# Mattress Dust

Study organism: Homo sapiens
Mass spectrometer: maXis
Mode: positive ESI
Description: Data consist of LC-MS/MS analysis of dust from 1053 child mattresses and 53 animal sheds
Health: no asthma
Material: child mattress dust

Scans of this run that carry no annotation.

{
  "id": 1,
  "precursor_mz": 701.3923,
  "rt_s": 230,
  "x": [701.3919],
  "h": [100.0]
}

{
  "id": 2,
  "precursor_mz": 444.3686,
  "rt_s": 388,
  "x": [99.0432, 107.0862, 109.1011, 119.0880, 123.1172, 135.1187, 147.1187, 165.1293, 175.1503, 245.2263, 263.2354, 264.2409, 307.2628, 308.2666, 323.2573, 325.2755, 326.2737, 444.3681],
  "h": [22.1, 12.0, 7.2, 6.3, 6.3, 7.1, 9.3, 7.6, 7.7, 8.5, 19.3, 7.6, 100.0, 29.1, 8.3, 24.5, 7.6, 45.3]
}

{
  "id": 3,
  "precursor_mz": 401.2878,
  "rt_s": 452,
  "x": [283.2658, 296.2963, 297.2985, 298.3079, 401.2877],
  "h": [3.3, 27.5, 6.2, 2.3, 100.0]
}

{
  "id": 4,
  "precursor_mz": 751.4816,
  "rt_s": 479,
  "x": [385.2862, 751.4805],
  "h": [3.1, 100.0]
}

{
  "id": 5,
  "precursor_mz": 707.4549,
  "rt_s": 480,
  "x": [227.2001, 707.4540],
  "h": [2.9, 100.0]
}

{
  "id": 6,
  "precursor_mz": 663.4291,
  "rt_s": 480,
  "x": [661.9052, 663.4282],
  "h": [1.6, 100.0]
}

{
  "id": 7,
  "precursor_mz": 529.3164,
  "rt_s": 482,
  "x": [121.0682, 144.0764, 149.0951, 177.1104, 291.2288, 407.2029, 411.3077, 495.2544, 526.8144, 529.3160],
  "h": [5.8, 5.7, 5.1, 4.8, 4.6, 5.4, 7.8, 4.5, 5.1, 100.0]
}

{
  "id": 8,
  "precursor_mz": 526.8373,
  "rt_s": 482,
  "x": [102.0656, 121.0656, 133.0874, 144.0777, 227.2004, 247.2056, 386.3023, 401.2558, 407.2016, 445.2792, 495.2608, 525.2473],
  "h": [34.5, 39.2, 51.8, 35.1, 100.0, 46.1, 30.4, 32.7, 28.6, 31.2, 32.7, 72.4]
}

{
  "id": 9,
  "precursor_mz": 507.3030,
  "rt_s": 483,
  "x": [227.2000, 429.3181, 430.3204, 507.3015],
  "h": [10.2, 100.0, 21.1, 29.0]
}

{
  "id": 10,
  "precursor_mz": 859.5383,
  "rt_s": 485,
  "x": [291.2338, 292.2395, 531.2539, 859.5355],
  "h": [2.9, 2.5, 7.2, 100.0]
}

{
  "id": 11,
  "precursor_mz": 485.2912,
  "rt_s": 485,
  "x": [133.0896, 227.2012, 239.1530, 283.2658, 383.1582, 451.2264, 485.2886],
  "h": [20.9, 51.5, 19.2, 20.0, 19.9, 17.8, 100.0]
}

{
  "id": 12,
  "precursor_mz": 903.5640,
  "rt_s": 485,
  "x": [575.2872, 903.5628],
  "h": [4.4, 100.0]
}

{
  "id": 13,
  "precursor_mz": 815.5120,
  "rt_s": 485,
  "x": [812.5685, 815.5121],
  "h": [1.6, 100.0]
}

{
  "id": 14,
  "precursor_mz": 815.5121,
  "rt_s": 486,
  "x": [133.0862, 815.5117],
  "h": [1.6, 100.0]
}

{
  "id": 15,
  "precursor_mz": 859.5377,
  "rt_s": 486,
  "x": [133.0867, 177.1138, 531.2524, 532.2596, 859.5370],
  "h": [2.7, 3.0, 5.4, 1.9, 100.0]
}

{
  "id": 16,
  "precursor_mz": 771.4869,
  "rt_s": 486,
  "x": [292.2368, 771.4866],
  "h": [1.6, 100.0]
}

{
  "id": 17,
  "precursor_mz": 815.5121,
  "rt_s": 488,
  "x": [815.5106],
  "h": [100.0]
}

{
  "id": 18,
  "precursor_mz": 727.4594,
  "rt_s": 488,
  "x": [727.4591],
  "h": [100.0]
}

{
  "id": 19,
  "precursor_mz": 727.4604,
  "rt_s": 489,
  "x": [147.0794, 727.4601],
  "h": [1.0, 100.0]
}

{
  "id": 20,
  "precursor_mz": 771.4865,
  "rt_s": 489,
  "x": [771.4868],
  "h": [100.0]
}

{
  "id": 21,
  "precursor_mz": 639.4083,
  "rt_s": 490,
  "x": [553.2961, 639.4076],
  "h": [1.1, 100.0]
}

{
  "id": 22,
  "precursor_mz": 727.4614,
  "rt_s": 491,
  "x": [727.4597],
  "h": [100.0]
}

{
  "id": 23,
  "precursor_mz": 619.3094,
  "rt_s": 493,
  "x": [121.0635, 133.0865, 177.1135, 247.2050, 291.2309, 319.2235, 499.3590, 500.3636, 539.3495, 619.3096],
  "h": [2.9, 2.8, 1.7, 3.7, 2.7, 2.8, 11.4, 2.1, 2.3, 100.0]
}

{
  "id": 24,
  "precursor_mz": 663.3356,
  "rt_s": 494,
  "x": [543.3849, 544.3906, 561.3966, 563.3982, 663.3347],
  "h": [5.6, 2.2, 1.9, 1.6, 100.0]
}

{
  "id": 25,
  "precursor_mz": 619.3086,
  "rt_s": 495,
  "x": [121.0631, 133.0853, 247.2112, 291.2376, 319.2256, 320.2287, 499.3582, 500.3596, 619.3080],
  "h": [2.3, 2.6, 2.8, 2.7, 4.6, 2.4, 7.1, 3.7, 100.0]
}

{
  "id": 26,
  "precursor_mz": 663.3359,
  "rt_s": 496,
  "x": [133.0865, 543.3876, 544.3843, 563.4006, 663.3364],
  "h": [1.9, 4.4, 2.4, 1.5, 100.0]
}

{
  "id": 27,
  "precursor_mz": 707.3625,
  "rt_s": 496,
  "x": [133.0847, 587.4181, 588.4225, 605.4283, 606.4212, 607.4270, 707.3614],
  "h": [1.9, 3.0, 1.7, 3.0, 3.6, 3.3, 100.0]
}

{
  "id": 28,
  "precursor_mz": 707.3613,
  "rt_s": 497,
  "x": [133.0863, 371.1532, 587.4084, 605.4094, 606.4285, 607.4279, 707.3600],
  "h": [1.9, 1.9, 6.8, 2.0, 4.1, 4.7, 100.0]
}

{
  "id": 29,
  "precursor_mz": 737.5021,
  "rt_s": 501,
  "x": [737.3906, 737.5031, 737.6554],
  "h": [1.0, 100.0, 0.8]
}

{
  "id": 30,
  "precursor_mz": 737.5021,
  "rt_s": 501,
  "x": [737.5010],
  "h": [100.0]
}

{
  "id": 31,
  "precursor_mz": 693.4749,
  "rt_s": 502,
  "x": [693.4751],
  "h": [100.0]
}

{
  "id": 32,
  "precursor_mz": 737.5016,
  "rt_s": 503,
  "x": [737.4998],
  "h": [100.0]
}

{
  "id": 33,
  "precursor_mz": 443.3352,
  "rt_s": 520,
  "x": [311.2959, 325.3091, 443.3334],
  "h": [16.2, 10.6, 100.0]
}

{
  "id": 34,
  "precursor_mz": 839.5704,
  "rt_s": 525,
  "x": [177.1148, 839.5688],
  "h": [2.5, 100.0]
}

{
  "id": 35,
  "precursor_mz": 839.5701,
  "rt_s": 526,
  "x": [425.2164, 839.5662],
  "h": [3.2, 100.0]
}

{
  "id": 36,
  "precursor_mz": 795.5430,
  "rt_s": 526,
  "x": [425.2122, 795.5432],
  "h": [3.0, 100.0]
}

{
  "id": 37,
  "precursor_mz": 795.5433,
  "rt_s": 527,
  "x": [133.0895, 177.1126, 425.2148, 795.5438],
  "h": [1.3, 1.4, 2.3, 100.0]
}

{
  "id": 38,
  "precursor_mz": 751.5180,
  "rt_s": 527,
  "x": [425.2107, 751.5167],
  "h": [1.5, 100.0]
}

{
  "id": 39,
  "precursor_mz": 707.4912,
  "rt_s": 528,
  "x": [706.4835, 707.4902],
  "h": [1.8, 100.0]
}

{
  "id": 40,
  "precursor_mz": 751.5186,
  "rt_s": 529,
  "x": [750.5604, 751.5184],
  "h": [2.0, 100.0]
}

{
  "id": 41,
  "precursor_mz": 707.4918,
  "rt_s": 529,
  "x": [707.4916],
  "h": [100.0]
}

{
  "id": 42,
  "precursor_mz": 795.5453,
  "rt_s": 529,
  "x": [795.5451],
  "h": [100.0]
}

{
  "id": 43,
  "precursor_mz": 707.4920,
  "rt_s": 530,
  "x": [707.4911, 707.6815],
  "h": [100.0, 0.6]
}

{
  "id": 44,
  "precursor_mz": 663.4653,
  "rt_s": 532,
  "x": [663.4642],
  "h": [100.0]
}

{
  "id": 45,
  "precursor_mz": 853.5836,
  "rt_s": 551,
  "x": [853.5832],
  "h": [100.0]
}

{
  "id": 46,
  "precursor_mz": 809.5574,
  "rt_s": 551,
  "x": [471.2354, 809.5573],
  "h": [4.6, 100.0]
}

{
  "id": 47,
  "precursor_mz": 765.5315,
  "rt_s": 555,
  "x": [133.0854, 765.5308],
  "h": [0.9, 100.0]
}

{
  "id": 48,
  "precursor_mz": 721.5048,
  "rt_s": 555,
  "x": [283.2647, 721.5056],
  "h": [1.8, 100.0]
}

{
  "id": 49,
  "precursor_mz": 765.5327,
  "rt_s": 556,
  "x": [133.0840, 177.1116, 184.0728, 763.5251, 765.5316],
  "h": [1.0, 0.7, 0.8, 0.7, 100.0]
}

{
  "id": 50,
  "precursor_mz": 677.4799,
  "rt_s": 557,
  "x": [675.4279, 677.4801],
  "h": [1.4, 100.0]
}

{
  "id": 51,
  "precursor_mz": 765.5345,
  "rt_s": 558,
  "x": [193.0525, 765.5331],
  "h": [4.3, 100.0]
}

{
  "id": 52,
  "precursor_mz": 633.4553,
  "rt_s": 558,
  "x": [633.4561],
  "h": [100.0]
}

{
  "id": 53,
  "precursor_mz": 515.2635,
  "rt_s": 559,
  "x": [133.0878, 142.9388, 239.1476, 395.3120, 397.2702, 411.3053, 435.3082, 513.3410, 515.2642],
  "h": [3.2, 11.1, 3.7, 5.0, 3.1, 2.9, 3.4, 3.9, 100.0]
}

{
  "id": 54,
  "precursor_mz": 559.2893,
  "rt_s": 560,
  "x": [142.9375, 439.3389, 440.3410, 479.3338, 497.3590, 557.3903, 559.2893],
  "h": [3.6, 8.1, 1.8, 2.1, 1.4, 2.2, 100.0]
}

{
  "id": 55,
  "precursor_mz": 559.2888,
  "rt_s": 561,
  "x": [142.9398, 435.3079, 439.3387, 440.3455, 455.3358, 479.3300, 480.3326, 497.3566, 557.3890, 559.2885],
  "h": [2.3, 1.2, 6.7, 3.0, 1.3, 4.6, 1.4, 3.4, 1.8, 100.0]
}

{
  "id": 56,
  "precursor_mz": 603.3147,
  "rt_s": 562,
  "x": [483.3656, 484.3685, 523.3608, 524.3652, 603.3136],
  "h": [7.5, 2.0, 3.0, 0.9, 100.0]
}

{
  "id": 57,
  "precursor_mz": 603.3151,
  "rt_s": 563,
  "x": [483.3636, 484.3715, 523.3590, 524.3616, 603.3138],
  "h": [8.1, 2.3, 2.5, 0.9, 100.0]
}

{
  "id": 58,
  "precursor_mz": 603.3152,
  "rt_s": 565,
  "x": [483.3679, 599.8824, 600.4061, 601.4208, 603.3132],
  "h": [10.8, 3.6, 3.9, 3.5, 100.0]
}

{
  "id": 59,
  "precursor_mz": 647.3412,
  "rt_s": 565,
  "x": [367.1891, 527.3900, 528.3972, 567.3875, 645.4670, 647.3412],
  "h": [2.1, 4.5, 1.7, 1.6, 1.6, 100.0]
}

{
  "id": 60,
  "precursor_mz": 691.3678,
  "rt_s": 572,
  "x": [325.2744, 691.3660],
  "h": [2.8, 100.0]
}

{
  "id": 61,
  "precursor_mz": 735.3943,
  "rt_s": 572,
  "x": [369.2972, 379.2808, 380.2917, 633.4519, 635.4480, 735.3926],
  "h": [5.1, 13.7, 3.7, 4.1, 4.6, 100.0]
}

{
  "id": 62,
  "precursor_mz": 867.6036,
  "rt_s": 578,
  "x": [867.5993],
  "h": [100.0]
}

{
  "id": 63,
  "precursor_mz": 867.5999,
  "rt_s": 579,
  "x": [867.5986],
  "h": [100.0]
}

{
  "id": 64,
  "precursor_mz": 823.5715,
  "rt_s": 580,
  "x": [823.5721],
  "h": [100.0]
}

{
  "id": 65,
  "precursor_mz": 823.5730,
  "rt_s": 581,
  "x": [823.4261, 823.5719],
  "h": [1.6, 100.0]
}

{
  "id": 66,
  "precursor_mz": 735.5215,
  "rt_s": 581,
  "x": [734.5031, 735.5206],
  "h": [4.0, 100.0]
}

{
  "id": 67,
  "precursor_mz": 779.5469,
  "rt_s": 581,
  "x": [184.0735, 779.5479],
  "h": [2.3, 100.0]
}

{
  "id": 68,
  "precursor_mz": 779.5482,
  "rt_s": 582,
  "x": [184.0726, 779.5478],
  "h": [1.5, 100.0]
}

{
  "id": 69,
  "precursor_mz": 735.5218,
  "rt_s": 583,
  "x": [184.0758, 735.5213],
  "h": [2.2, 100.0]
}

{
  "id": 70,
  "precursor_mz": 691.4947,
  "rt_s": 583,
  "x": [691.4948],
  "h": [100.0]
}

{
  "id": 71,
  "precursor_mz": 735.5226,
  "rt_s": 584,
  "x": [733.4899, 735.5222],
  "h": [2.5, 100.0]
}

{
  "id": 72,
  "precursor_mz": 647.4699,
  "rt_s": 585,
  "x": [645.4247, 647.4696],
  "h": [1.5, 100.0]
}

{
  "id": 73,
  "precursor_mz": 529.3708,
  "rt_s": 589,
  "x": [529.3694],
  "h": [100.0]
}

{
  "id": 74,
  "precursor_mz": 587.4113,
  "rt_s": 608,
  "x": [586.3937, 587.4108],
  "h": [3.8, 100.0]
}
